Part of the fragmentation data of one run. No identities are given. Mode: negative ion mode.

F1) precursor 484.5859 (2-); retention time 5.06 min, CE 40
73.749,15 74.146,14 78.958,41 96.968,21 126.438,17 134.046,100 180.035,37 303.434,26 484.586,18 517.814,15 695.484,17 750.883,19 794.255,20 822.940,15

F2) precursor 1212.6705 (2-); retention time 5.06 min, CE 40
186.076,7 198.040,16 214.071,100 216.050,28 258.061,9 300.072,19 303.347,10 318.082,7 1020.369,6 1113.915,16 1119.896,10 1176.440,7 1204.436,18 1214.251,6

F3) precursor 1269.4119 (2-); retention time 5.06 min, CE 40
186.076,38 214.072,21 280.043,100 543.085,26 887.268,27 1072.335,90 1072.831,89 1073.328,35 1213.440,50 1213.941,47 1214.433,27 1235.417,30 1235.924,40 2307.737,18

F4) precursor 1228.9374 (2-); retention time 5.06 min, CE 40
198.039,5 214.071,30 215.074,5 216.051,9 218.239,16 1212.440,7 1212.940,9 1213.439,18 1213.933,11 1214.445,6 1219.433,4 1224.433,6 1228.931,100 1232.398,5

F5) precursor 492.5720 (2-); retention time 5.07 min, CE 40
78.958,74 96.968,25 111.019,100 138.996,32 152.995,26 157.938,29 204.051,32 228.046,29 267.233,32 295.263,43 336.095,35 492.577,82 842.307,25 881.514,28

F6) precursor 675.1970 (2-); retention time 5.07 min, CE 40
99.007,100 101.024,28 113.023,34 128.034,38 221.064,34 224.794,33 383.121,47 454.132,23 484.147,72 515.161,37 545.173,32 565.172,84 565.666,45 736.756,24

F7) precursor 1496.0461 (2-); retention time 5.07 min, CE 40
214.071,22 216.050,9 258.061,2 300.072,6 318.082,3 1192.430,3 1192.927,3 1213.440,3 1396.523,3 1397.024,2 1487.045,9 1487.546,11 1488.044,6 1496.051,100

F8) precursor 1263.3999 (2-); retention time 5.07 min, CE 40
208.978,3 214.071,12 216.051,5 1088.812,4 1213.437,4 1213.942,24 1214.438,13 1214.927,5 1239.897,4 1240.398,8 1240.904,4 1245.393,3 1245.907,3 1263.406,100

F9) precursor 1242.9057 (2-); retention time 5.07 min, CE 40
214.071,22 216.052,8 280.043,19 296.007,13 577.059,13 1069.322,49 1069.827,48 1204.934,9 1213.435,8 1224.454,24 1224.933,100 1225.427,52 1225.926,25 1242.924,61

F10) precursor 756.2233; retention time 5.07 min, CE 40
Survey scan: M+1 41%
59.012,75 71.012,72 99.008,100 101.023,79 113.023,54 221.065,42 283.783,40 379.416,42 383.347,57 405.125,44 414.235,45 467.785,42 565.174,62 646.198,51

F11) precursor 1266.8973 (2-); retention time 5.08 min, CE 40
280.043,17 296.008,20 303.448,11 577.061,21 696.445,9 903.231,11 1069.324,100 1069.826,75 1070.322,25 1235.414,12 1243.397,25 1243.891,22 1244.411,12 2299.255,8

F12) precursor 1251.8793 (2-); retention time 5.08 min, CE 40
171.969,4 214.071,5 225.980,4 280.043,3 311.981,4 503.097,4 720.158,5 1077.827,4 1078.311,4 1157.842,9 1158.346,6 1232.902,5 1233.415,5 1251.890,100

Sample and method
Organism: Edwardsiella tarda
MS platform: Agilent 6470A
Preparation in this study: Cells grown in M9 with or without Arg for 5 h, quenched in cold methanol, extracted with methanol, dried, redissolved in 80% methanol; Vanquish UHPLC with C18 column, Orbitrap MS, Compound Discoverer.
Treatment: control (no arginine)
Time: 5 h
Material: Bacterial cells
Strain: ATCC 15947
Medium: M9 minimal medium
Study: Impact of Exogenous Arginine Addition on the Bacterial Metabolome
